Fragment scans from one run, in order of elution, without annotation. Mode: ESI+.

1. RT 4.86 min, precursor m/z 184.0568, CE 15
mass,Rel. Int.
101.041,100
103.054,79
103.977,60
114.032,48
145.104,94
166.053,48
170.048,48
170.105,45

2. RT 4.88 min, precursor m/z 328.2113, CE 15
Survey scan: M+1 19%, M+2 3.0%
mass,Rel. Int.
109.946,17
144.102,22
145.049,18
193.872,17
195.887,15
202.139,14
209.873,100
210.016,14
227.886,16
233.120,18
240.986,14
249.042,17
311.880,16
328.210,42

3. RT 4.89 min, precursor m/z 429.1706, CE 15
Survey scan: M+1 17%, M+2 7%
mass,Rel. Int.
147.085,43
166.084,45
187.087,36
201.232,35
215.015,41
245.086,39
253.141,100
267.207,50
304.083,58
306.098,30
308.009,30
347.361,31
349.169,33
387.273,38

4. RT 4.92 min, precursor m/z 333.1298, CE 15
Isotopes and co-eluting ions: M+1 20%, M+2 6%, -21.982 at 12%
mass,Rel. Int.
121.102,66
146.989,45
150.921,59
180.991,100
185.928,39
188.944,46
201.958,79
205.054,46
214.101,86
214.950,38
215.005,43
250.841,46
280.080,39
287.161,46

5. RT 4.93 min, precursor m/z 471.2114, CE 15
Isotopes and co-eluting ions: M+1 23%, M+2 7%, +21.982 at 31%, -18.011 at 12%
mass,Rel. Int.
100.077,100
160.112,28
169.133,50
183.041,33
188.062,35
205.042,29
206.049,42
226.121,29
246.166,28
271.168,26
297.164,34
298.173,39
321.140,48
412.953,52

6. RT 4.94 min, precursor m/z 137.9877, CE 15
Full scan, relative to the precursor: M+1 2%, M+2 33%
mass,Rel. Int.
114.972,100

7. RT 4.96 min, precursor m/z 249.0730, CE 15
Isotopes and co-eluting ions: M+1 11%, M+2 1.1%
mass,Rel. Int.
132.904,30
143.084,15
149.906,100
151.923,14
152.926,14
160.088,12
160.131,15
161.060,21
161.096,13
167.912,14
167.919,19
171.079,12
179.808,13
190.929,20

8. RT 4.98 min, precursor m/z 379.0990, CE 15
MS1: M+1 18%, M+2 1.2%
mass,Rel. Int.
121.101,100
140.134,73
166.938,71
184.123,71
187.149,95
207.874,88
213.082,95
217.948,90
225.128,71
229.941,98
235.058,95
241.166,80
243.152,78
294.061,78

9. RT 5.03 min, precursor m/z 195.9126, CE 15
mass,Rel. Int.
118.919,42
131.072,61
140.068,53
140.071,67
141.072,97
152.113,50
153.071,69
180.795,72
190.931,100

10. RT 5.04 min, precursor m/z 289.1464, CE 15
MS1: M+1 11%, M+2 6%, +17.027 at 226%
mass,Rel. Int.
105.033,71
123.069,71
129.064,73
131.073,80
141.873,78
147.117,66
156.888,78
175.045,90
185.094,68
206.107,76
208.960,78
245.112,59
250.048,93
281.802,100

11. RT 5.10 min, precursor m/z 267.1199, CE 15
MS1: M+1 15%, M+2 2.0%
mass,Rel. Int.
145.104,56
148.922,100
153.022,35
156.891,31
165.068,39
171.093,31
174.892,25
186.922,43
197.811,32
202.093,48
228.068,30
235.033,25
257.051,38
267.122,56

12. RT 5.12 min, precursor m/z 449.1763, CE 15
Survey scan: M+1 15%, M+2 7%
mass,Rel. Int.
125.095,2
156.912,2
175.153,2
179.034,2
201.169,2
204.104,2
225.979,2
255.209,2
286.114,2
287.126,2
340.657,2
351.993,2
367.039,2
449.177,100

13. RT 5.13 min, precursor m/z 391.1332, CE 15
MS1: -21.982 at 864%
mass,Rel. Int.
109.983,51
149.025,100
151.058,59
156.073,54
231.839,61
234.052,59
239.033,64
254.015,67
257.056,44
286.790,44
309.977,51
314.099,79
340.940,56
391.132,65

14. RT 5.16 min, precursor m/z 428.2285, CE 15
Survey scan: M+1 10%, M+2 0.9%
mass,Rel. Int.
173.999,14
187.076,8
191.006,9
203.105,8
210.857,13
215.000,10
295.014,15
323.378,14
326.007,8
332.971,8
341.033,18
356.000,15
428.222,75
428.231,100

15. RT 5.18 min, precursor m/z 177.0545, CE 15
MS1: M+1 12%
mass,Rel. Int.
119.049,30
120.081,33
133.079,58
136.023,58
138.066,42
145.030,36
148.051,100
150.092,38
151.082,31

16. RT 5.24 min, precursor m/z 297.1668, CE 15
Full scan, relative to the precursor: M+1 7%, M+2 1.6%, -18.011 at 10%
mass,Rel. Int.
132.080,46
132.898,44
140.917,100
149.025,41
149.906,68
150.913,67
154.997,60
171.876,43
183.997,70
189.063,60
191.933,43
202.832,46
221.063,50
224.089,60

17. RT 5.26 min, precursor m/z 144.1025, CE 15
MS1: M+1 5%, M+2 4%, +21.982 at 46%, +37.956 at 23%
mass,Rel. Int.
105.011,33
144.100,100
144.105,74

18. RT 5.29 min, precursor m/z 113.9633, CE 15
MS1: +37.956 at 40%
mass,Rel. Int.
111.291,43
112.397,39
112.422,100

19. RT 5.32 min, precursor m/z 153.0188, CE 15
mass,Rel. Int.
103.040,67
113.963,36
127.056,100
128.050,45

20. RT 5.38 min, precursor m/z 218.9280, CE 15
mass,Rel. Int.
109.011,35
115.054,76
117.073,41
119.117,35
131.085,100
138.962,76
145.067,82
149.053,50
165.024,43
176.079,83
179.036,35
192.024,43
200.073,37
207.035,39

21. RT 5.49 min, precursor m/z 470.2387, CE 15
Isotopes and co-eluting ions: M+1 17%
mass,Rel. Int.
226.040,6
226.115,9
240.051,8
242.113,10
251.827,8
255.750,11
291.172,8
350.096,8
364.977,9
374.940,10
391.404,11
427.280,9
437.106,6
470.240,100

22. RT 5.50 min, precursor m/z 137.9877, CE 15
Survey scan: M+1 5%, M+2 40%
mass,Rel. Int.
103.056,100

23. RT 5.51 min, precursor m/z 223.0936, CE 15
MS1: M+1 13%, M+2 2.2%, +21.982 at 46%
mass,Rel. Int.
105.071,62
114.969,34
119.016,45
134.037,81
134.092,49
149.061,51
149.903,38
149.908,50
150.045,81
157.997,55
158.098,57
168.921,100
183.037,34
208.074,55

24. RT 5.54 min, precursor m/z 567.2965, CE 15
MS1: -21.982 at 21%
mass,Rel. Int.
160.030,10
180.957,8
210.963,7
269.107,8
310.107,19
313.048,8
333.168,8
337.723,9
390.195,9
407.369,20
415.426,11
425.723,8
562.253,24
567.294,100

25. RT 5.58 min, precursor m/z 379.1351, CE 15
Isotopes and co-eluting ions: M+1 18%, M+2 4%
mass,Rel. Int.
179.085,33
206.001,31
210.017,34
215.111,21
217.084,20
217.153,21
218.086,33
228.024,24
239.997,20
266.075,29
297.042,23
307.191,23
322.761,23
379.135,100

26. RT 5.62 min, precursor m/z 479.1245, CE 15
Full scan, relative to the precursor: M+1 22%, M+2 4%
mass,Rel. Int.
126.973,11
153.021,40
153.071,12
163.074,10
197.154,10
266.092,12
303.088,100
304.093,17
389.429,21
437.440,13
443.202,14
460.063,17
479.119,35
479.129,33

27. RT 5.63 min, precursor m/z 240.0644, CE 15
mass,Rel. Int.
119.969,4
121.979,6
129.972,11
134.095,8
146.991,6
170.062,6
171.028,6
178.824,100
180.074,4
180.091,5
197.112,4
209.790,6
215.041,5
225.061,4

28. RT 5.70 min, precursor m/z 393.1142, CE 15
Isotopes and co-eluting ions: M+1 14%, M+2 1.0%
mass,Rel. Int.
155.984,36
178.120,26
211.038,28
217.082,100
226.896,50
230.066,21
232.989,32
234.898,26
247.843,28
249.722,20
253.115,29
293.784,24
301.092,29
351.062,27

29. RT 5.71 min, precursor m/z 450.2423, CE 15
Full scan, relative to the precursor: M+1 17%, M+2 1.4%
mass,Rel. Int.
112.021,3
131.995,6
149.073,5
242.071,5
266.047,3
273.154,3
275.164,3
277.138,6
277.182,5
278.147,4
298.002,4
316.142,3
335.103,4
450.240,100

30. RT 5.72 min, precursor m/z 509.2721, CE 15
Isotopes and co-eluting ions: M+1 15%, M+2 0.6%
mass,Rel. Int.
170.060,59
245.192,83
259.148,69
290.062,56
308.854,100
309.103,54
333.071,88
334.253,53
342.083,53
391.038,97
407.127,54
430.333,76
451.159,58
509.277,97

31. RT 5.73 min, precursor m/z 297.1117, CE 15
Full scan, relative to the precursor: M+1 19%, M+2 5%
mass,Rel. Int.
108.020,60
123.045,92
131.967,100
132.930,60
148.075,65
167.202,98
169.096,70
192.093,67
195.070,55
201.986,55
210.872,60
218.959,58
223.152,62
228.024,73

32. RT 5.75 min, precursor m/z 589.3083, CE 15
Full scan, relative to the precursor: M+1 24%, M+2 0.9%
mass,Rel. Int.
136.973,2
165.022,3
281.255,3
313.966,2
357.156,2
367.179,3
395.094,3
402.366,3
439.077,2
456.020,3
470.567,3
473.557,3
527.394,3
589.309,100

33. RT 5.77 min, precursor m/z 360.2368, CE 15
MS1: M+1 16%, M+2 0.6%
mass,Rel. Int.
105.070,91
107.085,74
131.975,83
132.091,67
134.069,83
135.081,65
137.127,70
177.057,72
190.965,72
201.090,83
232.074,83
272.205,76
296.166,100
297.256,65

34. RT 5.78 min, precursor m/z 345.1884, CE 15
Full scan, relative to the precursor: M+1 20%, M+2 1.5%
mass,Rel. Int.
128.063,6
143.073,5
144.080,4
157.102,5
161.094,4
161.099,5
172.055,5
204.070,6
215.124,4
273.167,100
274.088,4
274.169,10
340.379,9
345.185,44

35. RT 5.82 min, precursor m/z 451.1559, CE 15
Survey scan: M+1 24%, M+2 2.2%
mass,Rel. Int.
123.043,28
138.092,48
144.986,48
159.033,23
191.072,28
201.993,34
221.083,28
275.121,100
276.155,27
276.163,75
277.176,49
320.095,23
378.445,28
451.159,26

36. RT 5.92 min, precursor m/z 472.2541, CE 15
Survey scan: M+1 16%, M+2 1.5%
mass,Rel. Int.
115.054,34
177.089,34
180.045,30
206.982,28
295.157,39
296.123,72
297.169,100
297.848,31
335.126,26
352.993,34
363.013,32
389.844,30
462.123,32
468.847,38

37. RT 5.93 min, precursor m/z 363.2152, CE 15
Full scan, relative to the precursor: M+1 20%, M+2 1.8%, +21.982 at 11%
mass,Rel. Int.
103.053,88
121.066,82
123.081,99
147.997,64
153.060,88
187.107,69
209.135,69
226.135,74
254.155,60
268.175,62
272.973,66
287.121,92
287.128,100
290.219,74

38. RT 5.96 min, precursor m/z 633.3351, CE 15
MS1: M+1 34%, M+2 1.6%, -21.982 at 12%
mass,Rel. Int.
295.199,2
324.104,1
389.103,1
447.008,2
455.409,1
462.176,1
497.724,1
527.228,1
527.775,1
544.534,1
545.851,1
590.875,1
631.373,2
633.334,100

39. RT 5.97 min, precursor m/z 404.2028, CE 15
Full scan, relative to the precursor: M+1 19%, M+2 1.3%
mass,Rel. Int.
103.038,29
110.976,15
159.078,14
162.108,23
162.113,100
162.118,30
163.116,37
172.008,18
178.007,15
199.077,15
274.049,15
323.080,18
344.185,59
404.201,66

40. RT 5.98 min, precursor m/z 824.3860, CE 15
mass,Rel. Int.
125.026,51
138.055,56
197.043,45
274.090,100
274.099,47
379.115,57
395.232,69
589.783,44
602.690,53
610.327,46
616.664,63
677.854,43
737.030,43
820.421,86

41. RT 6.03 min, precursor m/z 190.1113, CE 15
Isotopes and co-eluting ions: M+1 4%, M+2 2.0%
mass,Rel. Int.
112.869,65
115.147,68
116.064,58
117.069,60
127.005,61
150.049,63
152.189,88
154.817,49
164.925,65
172.051,100
173.097,65
175.945,65
178.012,91
183.797,49

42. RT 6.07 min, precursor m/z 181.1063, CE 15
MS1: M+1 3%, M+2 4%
mass,Rel. Int.
109.076,29
113.037,24
120.083,40
127.054,71
128.063,24
135.045,33
142.079,50
166.079,100

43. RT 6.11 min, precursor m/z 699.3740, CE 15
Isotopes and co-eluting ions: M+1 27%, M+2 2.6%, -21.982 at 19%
mass,Rel. Int.
236.053,7
279.983,8
332.051,6
340.701,11
351.983,6
353.131,6
374.351,7
437.536,9
499.118,8
577.587,6
608.084,8
627.275,6
695.456,9
699.375,100

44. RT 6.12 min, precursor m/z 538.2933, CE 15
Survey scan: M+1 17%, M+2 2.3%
mass,Rel. Int.
134.106,4
139.051,5
141.055,4
143.075,5
189.045,6
281.113,4
284.074,3
315.128,5
324.084,4
347.186,5
348.168,7
518.273,25
519.240,5
538.293,100

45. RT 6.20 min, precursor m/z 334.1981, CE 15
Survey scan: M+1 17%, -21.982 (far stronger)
mass,Rel. Int.
107.086,100
117.069,58
119.086,56
135.118,54
158.105,50
161.093,56
162.101,52
164.154,50
165.068,64
181.099,54
183.093,80
233.047,54
249.058,49
251.180,49

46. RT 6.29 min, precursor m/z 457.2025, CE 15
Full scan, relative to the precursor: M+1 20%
mass,Rel. Int.
147.821,11
152.186,3
210.086,3
210.933,2
281.171,100
282.174,17
283.180,3
344.934,2
390.157,2
457.202,20

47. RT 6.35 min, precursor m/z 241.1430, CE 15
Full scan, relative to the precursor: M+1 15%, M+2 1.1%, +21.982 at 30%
mass,Rel. Int.
103.053,100
128.064,62
153.066,43
153.071,55
158.074,54
158.154,43
161.099,56
163.037,44
171.118,87
172.085,49
173.097,48
173.109,42
197.059,55
230.094,56

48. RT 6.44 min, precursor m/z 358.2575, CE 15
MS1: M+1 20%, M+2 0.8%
mass,Rel. Int.
105.069,27
127.042,22
140.006,17
144.102,17
155.035,28
160.052,22
183.033,26
258.063,17
283.065,20
311.052,17
329.063,63
330.069,23
338.220,100
358.258,63

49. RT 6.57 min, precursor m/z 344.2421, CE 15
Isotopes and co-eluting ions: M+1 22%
mass,Rel. Int.
121.892,12
123.115,40
136.869,33
141.127,37
144.096,35
144.104,14
149.996,35
168.080,28
179.110,100
258.909,34
281.194,11
289.174,9
324.332,20
344.240,40

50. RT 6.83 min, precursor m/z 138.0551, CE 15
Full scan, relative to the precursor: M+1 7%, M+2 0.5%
mass,Rel. Int.
115.053,100
138.055,100

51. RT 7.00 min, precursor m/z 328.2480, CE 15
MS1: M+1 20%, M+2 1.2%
mass,Rel. Int.
119.020,25
142.051,28
157.099,29
181.107,36
199.082,46
200.084,26
208.097,100
209.100,26
217.107,30
238.111,77
245.118,32
268.118,82
324.347,29
328.245,85

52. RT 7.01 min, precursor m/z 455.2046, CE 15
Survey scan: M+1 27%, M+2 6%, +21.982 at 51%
mass,Rel. Int.
160.123,62
168.105,84
174.135,54
227.069,55
236.157,55
279.196,89
307.151,65
346.070,82
351.910,67
362.945,100
369.040,65
371.284,60
400.323,64
436.282,58

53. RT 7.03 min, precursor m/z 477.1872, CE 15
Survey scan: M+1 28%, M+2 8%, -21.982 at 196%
mass,Rel. Int.
116.053,14
163.047,10
187.110,14
189.088,10
228.145,13
277.152,15
300.077,12
319.088,13
357.179,11
361.114,11
401.126,18
419.130,12
439.161,12
458.317,100

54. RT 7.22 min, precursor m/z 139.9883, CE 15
mass,Rel. Int.
115.054,78
128.062,100

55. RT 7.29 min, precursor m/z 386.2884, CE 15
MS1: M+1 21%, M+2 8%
mass,Rel. Int.
132.044,100
137.070,73
143.083,76
153.069,63
161.131,66
163.151,68
175.106,78
203.113,68
219.846,73
220.127,68
307.053,83
315.134,63
343.285,71
346.139,66

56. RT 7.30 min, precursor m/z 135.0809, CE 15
mass,Rel. Int.
106.065,51
116.060,100
119.088,65
119.460,46

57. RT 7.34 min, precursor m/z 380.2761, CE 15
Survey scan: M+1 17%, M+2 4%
mass,Rel. Int.
121.080,8
126.021,6
166.088,12
216.180,8
223.191,13
239.066,6
241.121,7
283.076,6
286.143,8
292.053,11
293.110,7
307.016,6
343.147,10
380.272,100

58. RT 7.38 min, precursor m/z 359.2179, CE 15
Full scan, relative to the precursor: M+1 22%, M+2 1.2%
mass,Rel. Int.
126.022,2
127.895,2
149.948,5
163.972,2
169.862,2
183.014,1
213.818,1
221.850,2
255.225,2
311.747,2
317.003,2
341.215,2
343.196,2
359.219,100

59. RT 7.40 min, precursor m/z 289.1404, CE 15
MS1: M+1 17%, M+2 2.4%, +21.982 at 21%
mass,Rel. Int.
109.066,74
117.071,100
139.075,50
150.138,59
151.198,52
154.073,80
161.135,50
181.020,61
215.143,69
241.035,67
241.128,48
245.010,57
245.078,65
246.980,52

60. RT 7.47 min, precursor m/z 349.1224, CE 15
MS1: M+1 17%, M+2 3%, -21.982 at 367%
mass,Rel. Int.
115.096,80
119.937,100
124.050,60
167.116,62
174.012,66
183.010,62
184.052,70
207.069,67
223.034,80
236.072,68
267.103,66
273.113,78
277.100,94
332.221,70

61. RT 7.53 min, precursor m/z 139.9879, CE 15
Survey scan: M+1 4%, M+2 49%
mass,Rel. Int.
100.956,100
103.057,84
127.053,49

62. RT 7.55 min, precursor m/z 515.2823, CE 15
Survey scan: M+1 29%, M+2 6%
mass,Rel. Int.
103.039,10
117.073,11
184.889,12
198.062,8
206.955,13
275.326,100
278.999,10
317.156,13
339.255,17
343.188,11
378.703,10
411.227,13
428.120,11
483.361,15

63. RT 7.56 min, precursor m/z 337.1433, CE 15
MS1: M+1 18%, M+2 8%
mass,Rel. Int.
105.072,78
133.100,72
137.975,100
154.975,61
175.097,72
179.955,61
181.102,92
200.152,78
224.052,72
239.180,67
247.242,61
249.112,61
266.115,67
289.182,61

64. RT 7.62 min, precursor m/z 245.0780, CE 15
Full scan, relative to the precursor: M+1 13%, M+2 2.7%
mass,Rel. Int.
130.034,50
133.101,77
142.078,53
147.120,67
161.055,50
166.027,100
173.099,83
173.119,60
173.992,50
184.073,47
232.083,77
241.982,50

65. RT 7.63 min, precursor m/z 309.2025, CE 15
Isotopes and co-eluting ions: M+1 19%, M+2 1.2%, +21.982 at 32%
mass,Rel. Int.
120.974,38
123.117,59
137.093,46
141.067,51
154.964,67
161.059,64
169.068,67
174.011,39
180.087,39
209.872,100
224.086,52
233.096,44
240.149,43
251.903,43

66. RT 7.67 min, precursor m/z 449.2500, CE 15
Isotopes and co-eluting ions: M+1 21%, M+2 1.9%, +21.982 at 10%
mass,Rel. Int.
135.957,19
146.056,13
227.965,14
233.998,13
243.028,20
269.108,13
307.118,21
311.263,14
335.084,16
374.240,18
431.236,31
431.246,39
432.237,14
449.251,100

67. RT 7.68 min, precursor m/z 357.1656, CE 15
mass,Rel. Int.
117.070,90
119.087,77
135.119,86
146.106,71
147.115,85
160.122,88
201.164,84
203.180,100
229.193,80
243.176,71
243.208,80
261.183,95
269.153,75
278.062,71

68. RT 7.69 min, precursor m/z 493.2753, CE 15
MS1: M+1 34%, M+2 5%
mass,Rel. Int.
181.100,8
220.042,8
227.059,13
283.712,6
313.250,6
319.261,9
345.016,9
392.123,12
428.209,7
437.264,9
459.059,9
467.208,8
475.266,26
493.274,100

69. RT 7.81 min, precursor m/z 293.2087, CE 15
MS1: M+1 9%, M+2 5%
mass,Rel. Int.
120.082,52
133.080,36
147.116,33
152.054,33
152.081,34
153.870,30
163.008,40
166.067,78
178.023,100
199.028,48
205.013,33
234.797,29
254.192,31
282.273,40

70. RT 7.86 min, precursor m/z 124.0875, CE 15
mass,Rel. Int.
106.991,79
116.838,100

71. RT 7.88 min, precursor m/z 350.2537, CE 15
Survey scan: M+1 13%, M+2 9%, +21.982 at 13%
mass,Rel. Int.
115.056,64
115.092,71
144.089,44
145.035,64
148.900,64
171.116,60
172.125,44
202.888,55
206.978,87
226.067,71
227.112,53
230.829,45
295.155,100
311.257,51

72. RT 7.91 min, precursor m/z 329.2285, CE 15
mass,Rel. Int.
147.045,59
156.980,36
167.998,67
171.030,36
174.984,46
207.127,38
211.109,59
211.837,36
213.023,79
225.124,69
236.053,41
247.836,100
253.051,36

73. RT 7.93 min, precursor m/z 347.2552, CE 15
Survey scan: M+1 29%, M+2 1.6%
mass,Rel. Int.
115.096,21
133.085,22
134.171,14
218.868,14
236.059,17
259.028,18
261.874,26
269.189,13
288.177,15
300.977,21
317.700,15
322.885,14
341.860,23
347.256,100

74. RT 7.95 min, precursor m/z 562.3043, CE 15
mass,Rel. Int.
184.077,56
230.985,44
271.246,36
317.099,100
380.733,49
408.035,32
478.113,37
484.659,36
490.320,32
514.465,46
515.135,35
532.264,46
542.534,71
562.304,56

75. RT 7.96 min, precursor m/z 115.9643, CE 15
mass,Rel. Int.
104.881,100

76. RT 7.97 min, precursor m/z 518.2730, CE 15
mass,Rel. Int.
159.896,100
187.032,54
287.099,51
303.005,63
325.259,73
337.859,49
342.696,93
361.174,61
368.184,85
408.268,100
415.138,46
435.159,54
445.088,51
458.429,76

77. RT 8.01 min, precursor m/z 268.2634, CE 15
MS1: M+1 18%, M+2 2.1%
mass,Rel. Int.
109.064,77
128.063,100
172.990,57
183.068,50
185.096,47
199.145,80
211.128,64
227.758,87
255.073,87

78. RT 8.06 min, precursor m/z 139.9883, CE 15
mass,Rel. Int.
101.955,66
115.053,100

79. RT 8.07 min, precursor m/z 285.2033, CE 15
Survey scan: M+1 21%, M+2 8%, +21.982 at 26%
mass,Rel. Int.
105.069,22
106.087,64
132.903,31
145.104,42
150.046,52
153.061,22
156.891,42
216.087,24
227.178,27
227.204,81
231.085,36
245.120,40
256.035,24
270.239,100

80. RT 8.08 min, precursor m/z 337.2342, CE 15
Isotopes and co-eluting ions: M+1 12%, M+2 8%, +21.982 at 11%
mass,Rel. Int.
109.064,17
127.038,46
131.087,20
134.095,17
155.143,38
156.917,16
203.071,36
205.101,19
226.151,21
256.201,24
267.179,16
325.145,16
337.230,60
337.237,100

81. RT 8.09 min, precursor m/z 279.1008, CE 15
mass,Rel. Int.
106.065,31
115.054,8
134.095,11
134.952,9
135.119,26
136.989,10
154.076,9
156.090,10
165.073,9
173.050,13
201.046,100
219.055,11
241.125,16
249.058,9

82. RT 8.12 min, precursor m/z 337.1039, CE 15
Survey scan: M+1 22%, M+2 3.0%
mass,Rel. Int.
101.025,17
104.014,15
152.045,14
170.998,20
191.833,20
192.024,15
195.905,15
214.992,14
215.891,30
233.256,21
271.324,28
271.928,21
320.325,18
337.101,100

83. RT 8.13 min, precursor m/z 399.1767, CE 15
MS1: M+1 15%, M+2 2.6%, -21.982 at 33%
mass,Rel. Int.
105.068,36
121.044,100
159.119,54
162.102,40
187.988,32
213.049,70
219.908,68
224.144,36
268.062,36
338.085,32
353.080,33
382.291,48
392.166,41
399.176,45

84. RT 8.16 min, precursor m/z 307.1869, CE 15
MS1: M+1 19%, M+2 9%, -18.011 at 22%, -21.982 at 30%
mass,Rel. Int.
121.100,93
124.968,59
141.068,100
169.976,66
172.073,51
181.063,95
182.045,56
182.118,59
187.071,59
187.113,54
206.861,63
216.071,73
279.166,63
307.189,83

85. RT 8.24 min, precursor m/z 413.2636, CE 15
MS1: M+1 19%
mass,Rel. Int.
143.030,73
145.972,32
156.090,55
191.037,34
208.081,100
209.011,43
224.165,73
320.200,64
369.046,45
370.842,86
371.157,98
373.031,41
380.193,48
413.267,84

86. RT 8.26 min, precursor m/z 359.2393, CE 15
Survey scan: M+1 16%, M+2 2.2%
mass,Rel. Int.
115.026,5
128.107,7
176.863,4
179.106,4
201.196,7
236.067,4
260.734,6
271.876,4
305.252,4
318.310,4
328.085,4
340.916,4
346.357,5
359.239,100

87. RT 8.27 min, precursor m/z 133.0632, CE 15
mass,Rel. Int.
100.956,60
118.951,100
125.961,96
131.048,83

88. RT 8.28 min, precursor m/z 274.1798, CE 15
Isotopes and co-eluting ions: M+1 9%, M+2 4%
mass,Rel. Int.
144.082,65
149.133,60
149.908,44
150.050,48
150.056,96
151.061,56
159.124,91
164.070,63
164.078,65
165.074,98
177.903,56
190.085,100
233.129,46
243.150,49

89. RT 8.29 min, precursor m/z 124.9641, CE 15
mass,Rel. Int.
118.068,100

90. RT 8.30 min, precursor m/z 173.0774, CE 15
mass,Rel. Int.
123.842,93
132.081,70
158.098,62
160.087,100

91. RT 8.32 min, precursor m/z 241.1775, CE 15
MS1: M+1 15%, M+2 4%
mass,Rel. Int.
111.016,61
141.844,47
143.896,47
162.030,50
171.997,45
172.859,47
181.064,47
181.170,59
184.098,52
194.185,100
200.197,52
213.853,56
225.892,79
229.155,56

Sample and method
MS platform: Waters SYNAPT G2-S
